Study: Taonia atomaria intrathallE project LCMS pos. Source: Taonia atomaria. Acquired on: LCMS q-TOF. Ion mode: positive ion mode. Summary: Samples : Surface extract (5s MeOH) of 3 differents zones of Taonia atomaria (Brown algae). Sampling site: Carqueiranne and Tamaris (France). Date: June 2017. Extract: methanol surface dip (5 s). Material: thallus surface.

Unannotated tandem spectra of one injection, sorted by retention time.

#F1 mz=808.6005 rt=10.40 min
808.610:100.0
806.594:11.7
522.379:1.2
504.369:1.4

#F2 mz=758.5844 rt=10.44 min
758.594:100.0
756.578:1.7

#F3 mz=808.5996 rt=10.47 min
808.609:100.0
806.593:5.6
522.379:1.2
504.368:1.5

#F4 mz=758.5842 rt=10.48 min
758.594:100.0
756.578:1.4
502.353:0.6
474.379:0.6

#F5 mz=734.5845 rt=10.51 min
734.594:100.0
732.578:12.0

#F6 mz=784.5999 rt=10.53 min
784.610:100.0
782.594:8.1
522.380:0.8
504.368:0.6
480.368:0.9

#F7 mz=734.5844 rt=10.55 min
734.593:100.0
732.578:10.6
478.353:0.6
474.379:0.6

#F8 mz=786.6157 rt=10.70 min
786.625:100.0
784.609:13.3
783.597:0.9
522.379:1.0
504.368:0.8
500.395:0.6
482.385:1.0

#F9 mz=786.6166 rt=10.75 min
786.625:100.0
784.610:17.0
783.597:1.3
782.594:0.6
522.379:1.0
504.369:0.9
500.394:0.6
482.384:1.0
184.074:1.1

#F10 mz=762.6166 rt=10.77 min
762.625:100.0
760.610:60.2
759.598:3.0

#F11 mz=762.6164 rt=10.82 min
762.625:100.0
760.610:39.7
759.598:2.3

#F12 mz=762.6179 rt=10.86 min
762.625:100.0
760.610:45.4
759.598:3.0
335.258:2.7

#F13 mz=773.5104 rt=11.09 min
336.261:25.7
335.258:100.0
334.246:15.1
333.242:61.4
261.221:16.1
259.206:37.8
241.195:26.0
175.148:15.4
161.132:22.5
95.086:17.9
93.070:10.9
91.054:10.8
81.070:23.7
67.054:11.3

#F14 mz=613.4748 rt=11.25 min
613.484:55.2
337.274:52.0
335.258:100.0
333.243:28.3
261.222:37.7
259.206:54.9
241.195:24.7
175.148:21.6
161.132:32.1
135.117:23.2
109.101:22.9
95.086:34.6
81.070:51.4
67.054:21.8

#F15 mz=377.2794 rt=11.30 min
159.117:60.4
157.101:50.5
147.116:51.4
145.101:63.6
133.101:73.5
121.101:68.9
119.086:83.9
109.101:37.8
107.086:54.6
105.070:71.7
95.086:92.1
93.070:91.4
81.070:100.0
69.070:96.0

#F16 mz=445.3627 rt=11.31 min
181.086:80.3
169.086:21.1
163.076:19.4
139.075:100.0
127.076:18.0
121.065:24.2
95.085:17.2
83.085:33.0
83.049:55.2
81.070:24.5
71.085:25.2
69.070:29.6
57.070:20.2
55.054:17.2

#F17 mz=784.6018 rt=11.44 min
784.609:100.0
782.594:4.2
648.507:3.5
647.503:13.5
523.383:10.4
522.379:35.9
504.368:3.2
499.382:4.1
498.379:16.1
480.369:5.5
361.274:12.9
249.185:6.8
236.149:3.7
203.179:3.3

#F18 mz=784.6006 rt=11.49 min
784.610:100.0
782.593:4.0
647.504:8.1
523.382:9.8
522.379:34.8
520.364:5.0
504.368:3.0
500.394:3.1
499.382:4.0
498.379:13.1
480.369:4.5
361.274:7.5
236.149:5.7
203.179:2.3

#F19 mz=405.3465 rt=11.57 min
321.257:4.9
202.167:17.9
201.164:100.0
159.117:3.9
145.101:5.5
139.075:4.5
137.060:4.2
95.085:3.8

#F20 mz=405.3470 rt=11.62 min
321.257:6.8
209.154:6.1
203.178:6.5
202.167:15.8
201.164:100.0
175.148:7.1
153.091:7.7
145.101:8.0
139.076:10.8
137.059:12.1
133.102:6.8
95.086:6.6
93.070:8.4
81.069:8.8

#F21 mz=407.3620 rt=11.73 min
323.274:20.3
217.195:36.5
203.180:50.9
201.164:100.0
161.132:19.4
147.117:44.0
135.116:20.7
133.101:53.8
121.101:23.2
109.101:24.0
107.086:34.2
95.085:42.8
93.070:20.3
81.070:33.9

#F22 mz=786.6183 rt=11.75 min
786.625:100.0
784.610:9.5
523.384:11.0
522.380:36.5
504.370:3.0
501.397:5.2
500.395:16.1
482.384:4.9
463.269:3.4
323.222:3.4
305.211:6.9
287.201:2.7
249.185:4.7
236.149:4.7

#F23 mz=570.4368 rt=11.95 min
335.273:49.0
243.211:34.7
211.148:32.2
177.164:50.8
159.116:29.4
147.117:28.4
145.101:29.4
133.101:28.8
127.112:30.7
121.101:43.1
119.085:56.3
109.101:100.0
95.086:33.4
81.070:30.4

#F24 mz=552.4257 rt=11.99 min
460.370:100.0
209.132:69.5
177.163:62.3
175.148:68.4
173.132:67.8
171.117:71.2
159.117:72.4
157.101:80.3
145.101:74.0
133.101:79.4
121.101:71.6
119.085:98.1
95.086:75.8
81.070:63.8

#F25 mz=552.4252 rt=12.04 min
460.370:98.9
209.133:66.4
197.132:72.2
185.132:62.2
177.164:61.7
175.148:60.1
171.117:72.2
159.116:70.4
145.101:65.5
133.101:63.5
121.101:61.4
119.085:94.3
95.086:100.0
81.070:90.6

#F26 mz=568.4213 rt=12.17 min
444.375:100.0
177.164:43.3
171.117:43.8
159.116:36.7
157.101:39.7
147.117:51.7
145.101:38.3
133.101:41.0
121.101:46.5
119.085:78.7
109.101:41.9
105.070:37.2
95.086:42.3
81.070:39.2

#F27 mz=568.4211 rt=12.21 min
536.437:38.7
444.375:100.0
197.132:34.3
177.164:34.3
171.117:33.5
165.127:34.4
157.101:35.1
147.117:37.5
145.101:35.0
119.085:62.8
109.101:34.1
107.085:36.0
95.086:45.2
81.070:39.7

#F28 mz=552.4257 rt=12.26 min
473.373:17.5
472.371:59.4
460.366:24.3
459.362:54.5
380.307:14.4
349.253:18.7
336.245:46.5
205.159:100.0
171.117:16.1
165.127:13.7
157.101:14.0
121.101:15.9
119.085:24.1
95.085:15.3

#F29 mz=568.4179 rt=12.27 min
475.358:45.5
444.376:25.7
205.159:100.0
171.116:21.2
165.127:47.6
159.116:22.8
157.101:30.2
145.101:23.5
133.101:22.8
121.101:27.3
119.085:33.5
109.101:20.2
95.086:23.5
81.070:23.4

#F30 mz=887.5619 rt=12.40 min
887.570:22.7
885.554:4.9
613.266:10.5
612.259:11.2
610.277:3.4
609.271:10.3
591.262:3.4
577.274:7.5
576.270:42.1
575.266:100.0
547.270:4.8
516.249:5.5
515.246:17.3

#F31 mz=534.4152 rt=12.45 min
444.375:60.8
223.147:50.8
209.134:77.5
197.133:80.8
189.164:55.5
171.116:83.0
161.132:49.5
157.101:82.1
145.101:60.3
133.101:77.8
123.117:65.2
121.101:84.9
119.086:100.0
95.085:53.4

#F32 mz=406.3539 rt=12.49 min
404.343:3.7
364.309:27.1
363.304:100.0
362.294:4.8
361.291:4.5
279.211:4.1

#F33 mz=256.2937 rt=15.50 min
145.178:14.2
144.175:100.0
72.089:7.1
71.086:56.9
58.074:4.4
57.070:70.3
45.033:6.0

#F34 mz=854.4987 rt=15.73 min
577.517:28.4
576.507:24.6
575.504:70.9
336.261:19.3
335.259:100.0
334.245:17.0
333.243:65.6
313.274:23.1
283.020:30.9
261.222:17.8
259.206:36.4
241.196:19.7
175.148:15.4
161.133:27.8

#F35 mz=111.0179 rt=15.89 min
107.020:8.2
106.015:17.2
105.016:18.4
99.020:6.8
97.031:10.4
97.009:8.8
96.009:65.4
93.008:8.6
89.006:6.5
88.118:6.1
87.004:100.0
78.999:14.1
77.997:16.7
57.933:5.9

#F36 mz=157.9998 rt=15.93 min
133.975:100.0
128.968:28.1
125.001:54.4
117.960:22.3
116.975:39.6
115.964:53.4
110.958:33.6
106.992:35.7
102.091:26.5
97.008:66.1
74.938:33.6
58.065:29.4
57.069:26.5
56.964:70.8

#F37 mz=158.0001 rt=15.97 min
148.019:23.1
133.975:42.2
131.974:24.3
128.969:19.9
125.003:86.3
120.023:22.5
117.960:20.3
116.976:60.7
115.964:49.6
106.992:31.8
102.091:21.9
97.008:100.0
58.065:40.6
56.965:51.9

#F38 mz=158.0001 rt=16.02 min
148.018:19.5
135.971:15.6
133.975:24.5
125.002:77.0
120.023:22.0
117.960:17.3
116.976:47.5
115.964:40.6
108.958:13.4
106.992:63.4
102.091:21.0
97.008:100.0
58.065:52.6
56.964:62.2
